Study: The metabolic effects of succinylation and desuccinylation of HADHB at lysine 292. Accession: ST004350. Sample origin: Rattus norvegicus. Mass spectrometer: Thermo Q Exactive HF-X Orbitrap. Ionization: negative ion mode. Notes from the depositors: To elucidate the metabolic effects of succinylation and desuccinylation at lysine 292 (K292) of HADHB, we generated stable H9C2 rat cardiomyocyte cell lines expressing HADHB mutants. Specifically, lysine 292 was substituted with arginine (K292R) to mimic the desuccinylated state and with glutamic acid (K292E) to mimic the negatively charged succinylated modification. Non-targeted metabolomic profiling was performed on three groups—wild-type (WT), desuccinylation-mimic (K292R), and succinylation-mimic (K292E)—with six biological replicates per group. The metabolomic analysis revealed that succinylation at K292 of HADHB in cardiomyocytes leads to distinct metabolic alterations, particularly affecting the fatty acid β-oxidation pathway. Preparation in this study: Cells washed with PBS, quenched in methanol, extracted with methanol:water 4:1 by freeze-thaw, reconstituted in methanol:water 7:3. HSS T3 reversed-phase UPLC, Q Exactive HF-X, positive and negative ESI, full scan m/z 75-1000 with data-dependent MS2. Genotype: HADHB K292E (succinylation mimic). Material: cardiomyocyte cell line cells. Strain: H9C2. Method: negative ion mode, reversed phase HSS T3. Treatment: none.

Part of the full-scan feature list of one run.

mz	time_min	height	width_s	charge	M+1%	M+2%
176.9349	1.12	3.4e7	5	-	-	-
249.0393	1.12	1.3e7	3	-	-	-
87.0075	1.12	1.3e7	5	-	-	-
303.0339	1.12	9.6e6	3	-	-	-
134.8935	1.12	8.2e6	6	-	-	-
402.9939	1.14	6.3e7	4	1	10	-
151.0617	1.14	5.9e7	5	1	4	5
302.5330	1.14	5.4e7	3	-	-	-
305.0682	1.14	2.7e7	4	2	37	-
404.0520	1.14	2.2e7	4	1	11	-
565.0441	1.14	1.6e7	3	1	20	-
148.0424	1.14	1.5e7	5	-	-	-
323.0274	1.14	1.2e7	4	-	-	-
402.0102	1.14	1.0e7	5	-	-	-
278.0435	1.14	9.5e6	3	-	-	-
184.9851	1.14	8.5e6	4	-	-	-
125.0001	1.14	7.2e6	5	-	-	-
187.0006	1.14	7.2e6	4	-	-	-
170.0230	1.14	5.9e6	4	-	-	-
195.0436	1.15	3.9e8	4	1	7	2
306.0747	1.15	3.4e8	4	1	12	4
96.9589	1.15	3.4e8	4	-	-	-
89.0234	1.15	3.1e8	7	1	3	-
426.0215	1.15	1.9e8	4	1	12	3
191.0185	1.15	1.5e8	4	1	8	-
128.0339	1.15	1.5e8	5	1	7	-
346.0537	1.15	1.2e8	3	1	12	-
180.0659	1.15	8.9e7	4	1	12	-
112.9363	1.15	8.6e7	3	-	-	-
611.1447	1.15	5.6e7	4	1	24	15
199.0365	1.15	5.0e7	4	1	5	-
606.0760	1.15	3.8e7	4	1	24	-
540.0513	1.15	3.2e7	4	1	21	12
134.0461	1.15	2.6e7	5	1	7	-
662.1016	1.15	2.3e7	4	1	26	-
145.0130	1.15	1.9e7	4	-	-	-
760.0811	1.15	1.6e7	3	1	26	-
442.0154	1.15	1.5e7	4	1	13	-
194.0381	1.15	1.5e7	4	-	-	-
444.0330	1.15	1.5e7	3	-	-	-
505.9888	1.15	1.4e7	7	-	-	-
116.9276	1.15	1.4e7	17	-	-	-
98.9547	1.15	1.4e7	4	-	-	-
114.0265	1.15	1.1e7	4	-	-	-
272.0888	1.15	1.1e7	5	-	-	-
114.9317	1.15	9.6e6	3	-	-	-
189.0332	1.15	8.5e6	4	-	-	-
111.0188	1.15	7.4e6	5	-	-	-
216.0430	1.15	7.3e6	4	-	-	-
338.9870	1.15	7.2e6	4	-	-	-
111.0076	1.15	6.7e6	6	-	-	-
216.9184	1.15	6.0e6	4	-	-	-
266.0224	1.16	4.2e7	5	1	10	-
279.0388	1.16	4.1e7	5	1	10	31
328.0593	1.16	1.1e7	4	-	-	-
243.0622	1.16	9.5e6	5	-	-	-
168.0460	1.17	2.1e8	5	1	10	-
204.0223	1.17	1.8e7	5	1	9	32
116.0705	1.17	8.0e6	46	-	-	-
88.0393	1.17	7.8e6	55	-	-	-
226.0042	1.19	1.1e7	5	-	-	-
137.1302	1.20	3.3e8	5	1	7	-
130.0862	1.21	3.1e8	7	1	7	1
114.0549	1.24	7.7e6	45	-	-	-
117.0179	1.26	1.5e7	15	-	-	-
305.0683	1.27	6.2e6	5	-	-	-
180.0659	1.30	2.3e7	4	1	9	-
218.1029	1.34	7.3e6	19	-	-	-
78.9580	1.42	5.1e7	8	-	-	-
92.9269	1.42	1.1e7	6	-	-	-
203.0480	1.48	6.1e6	9	1	9	-
365.1354	1.50	9.3e6	9	1	18	-
116.9711	1.50	8.3e6	28	-	-	-
115.0390	1.51	7.4e7	12	1	6	-
302.0645	1.51	4.6e7	8	1	11	30
134.0459	1.51	2.3e7	8	1	6	-
326.1095	1.51	1.5e7	8	1	15	-
178.9717	1.52	1.3e7	27	-	-	-
94.9240	1.60	6.7e6	39	-	-	-
92.9269	1.66	9.9e6	70	-	-	-
246.0745	1.72	1.6e7	13	1	11	-
222.0297	1.72	1.5e7	11	1	9	38
284.0301	1.72	1.2e7	11	1	13	-
164.0710	1.74	3.2e8	10	1	11	1
351.1328	1.74	9.9e6	7	1	22	-
262.0476	1.74	6.1e6	10	1	10	-
147.0436	1.75	8.2e6	10	1	11	-
83.0238	1.77	6.5e6	10	-	-	-
98.0237	1.77	6.4e6	27	-	-	-
117.0546	1.84	1.6e7	12	-	-	-
141.0155	1.87	5.3e7	171	1	5	1
254.0802	1.97	1.6e7	9	1	11	-
338.0617	1.97	1.1e7	9	-	-	-
146.0809	2.00	6.2e6	9	1	8	-
87.0076	2.01	1.1e7	53	-	-	-
218.1029	2.02	2.7e8	9	1	10	1
316.0800	2.02	1.8e7	9	1	12	3
276.0607	2.02	1.1e7	9	-	-	-
300.1062	2.02	9.8e6	9	1	16	-
514.2120	2.11	1.1e7	6	2	51	-
290.1168	2.20	1.2e7	8	1	13	-
208.1127	2.21	3.0e8	6	1	12	1
207.1071	2.21	2.2e7	7	-	-	-
266.0714	2.21	1.5e7	7	1	12	31
439.2152	2.21	1.1e7	4	1	22	-
328.0726	2.21	1.1e7	7	1	13	-
306.0903	2.21	9.4e6	5	1	11	-
244.0894	2.21	8.7e6	6	1	14	33
417.2350	2.21	8.2e6	4	1	29	-
434.1845	2.22	9.3e6	4	1	25	-
412.2031	2.22	6.7e6	4	1	27	-
203.0823	2.24	1.5e8	6	1	14	1
261.0398	2.24	8.2e6	6	1	12	29
116.0496	2.24	6.0e6	6	-	-	-
285.0853	2.25	6.3e6	8	1	15	-
78.9580	2.31	2.5e7	6	-	-	-
198.0320	2.32	2.0e8	5	1	9	32
89.0233	2.32	4.3e7	121	-	-	-
280.0349	2.32	1.0e7	6	1	13	31
255.9910	2.32	8.2e6	6	1	10	59
492.6991	2.36	1.9e7	5	2	44	-
181.0491	2.37	9.7e6	10	1	10	-
449.1841	2.41	1.5e7	6	2	48	-
78.9580	2.46	2.4e7	58	-	-	-
167.0195	2.47	1.1e7	6	-	-	-
87.0075	2.50	1.0e7	13	-	-	-
129.0547	2.56	4.2e8	17	1	7	1
101.0232	2.57	1.3e7	307	-	-	-
87.0076	2.57	1.1e7	62	-	-	-
134.0459	2.62	3.6e7	5	1	7	-
332.0592	2.62	2.5e7	5	1	13	36
356.1014	2.62	2.2e7	5	1	15	4
296.0820	2.64	7.3e6	5	-	-	-
165.0178	2.75	9.1e6	11	1	9	-
87.0440	3.00	6.4e6	4	-	-	-
87.0440	3.05	8.8e6	5	1	5	-
231.0693	3.16	3.3e7	8	1	12	4
438.6668	3.25	9.8e6	7	2	42	-
131.0704	3.29	2.4e7	10	1	7	-
186.1127	3.34	9.7e6	5	1	13	-
209.0452	3.34	8.0e6	8	1	12	-
78.9580	3.38	1.5e7	56	-	-	-
213.9633	3.38	6.9e6	8	1	8	11
296.0933	3.41	8.7e6	6	1	14	-
274.1115	3.43	6.6e7	6	1	13	4
196.1335	3.43	1.2e7	6	1	12	-
121.0285	3.44	3.5e7	7	1	7	-
171.0655	3.54	9.7e6	8	1	9	-
307.1119	3.55	7.9e7	10	1	16	3
229.1340	3.55	1.7e7	10	1	16	-
351.1010	3.55	6.1e6	9	-	-	-
173.0807	3.58	1.5e7	7	1	8	-
87.0077	3.60	1.0e7	18	-	-	-
159.1016	3.68	2.4e7	6	1	9	-
151.0388	3.70	1.0e7	5	1	6	-
143.0700	3.70	7.0e6	60	1	8	-
137.0233	3.82	2.2e7	9	1	7	-
573.2717	3.84	1.9e7	6	1	31	7
87.0076	3.94	1.1e7	29	-	-	-
354.0508	3.95	1.0e7	10	-	-	-
101.0597	3.95	7.2e6	6	1	6	-
157.0861	4.00	1.8e7	20	1	10	-
353.0480	4.02	5.0e7	10	-	-	-
297.1335	4.03	6.6e6	6	1	18	-
880.8738	4.07	1.3e7	5	2	104	-
376.9653	4.09	6.9e6	6	-	-	-
234.9992	4.10	3.1e8	7	1	11	9
278.9890	4.10	2.0e8	7	1	13	9
232.9837	4.10	2.7e7	6	1	12	14
150.0009	4.10	2.6e7	7	1	10	-
174.9964	4.10	1.6e7	6	-	-	-
266.9892	4.10	6.5e6	6	-	-	-
241.0718	4.12	5.7e7	5	1	12	-
149.0081	4.12	1.6e7	5	-	-	-
226.0614	4.12	1.2e7	5	-	-	-
167.0369	4.12	1.1e7	5	-	-	-
227.0565	4.12	6.9e6	5	-	-	-
165.0398	4.13	1.6e8	5	-	-	-
225.0616	4.13	9.9e7	5	-	-	-
166.0390	4.13	1.3e7	5	1	11	-
201.0171	4.13	6.8e6	5	-	-	-
187.0965	4.14	2.2e8	5	1	10	1
209.0791	4.14	1.4e7	6	1	11	-
331.1329	4.15	2.7e7	6	1	13	-
125.0961	4.15	9.7e6	6	-	-	-
183.1015	4.15	9.3e6	6	-	-	-
292.1084	4.17	9.9e6	5	1	16	-
275.1105	4.18	3.9e7	5	1	15	-
98.0650	4.18	6.1e6	6	-	-	-
126.0598	4.19	2.3e9	6	1	8	-
125.0533	4.19	1.0e8	7	-	-	-
208.0631	4.19	2.6e7	9	1	11	-
184.0181	4.19	1.0e7	7	-	-	-
246.0187	4.19	6.0e6	8	-	-	-
454.1093	4.20	7.5e6	7	1	24	-
121.0284	4.22	2.6e8	7	1	7	-
270.0788	4.22	7.8e6	5	1	19	-
173.1170	4.28	8.0e6	5	-	-	-
155.0703	4.29	6.5e6	7	1	8	-
223.0278	4.32	2.4e7	4	-	-	-
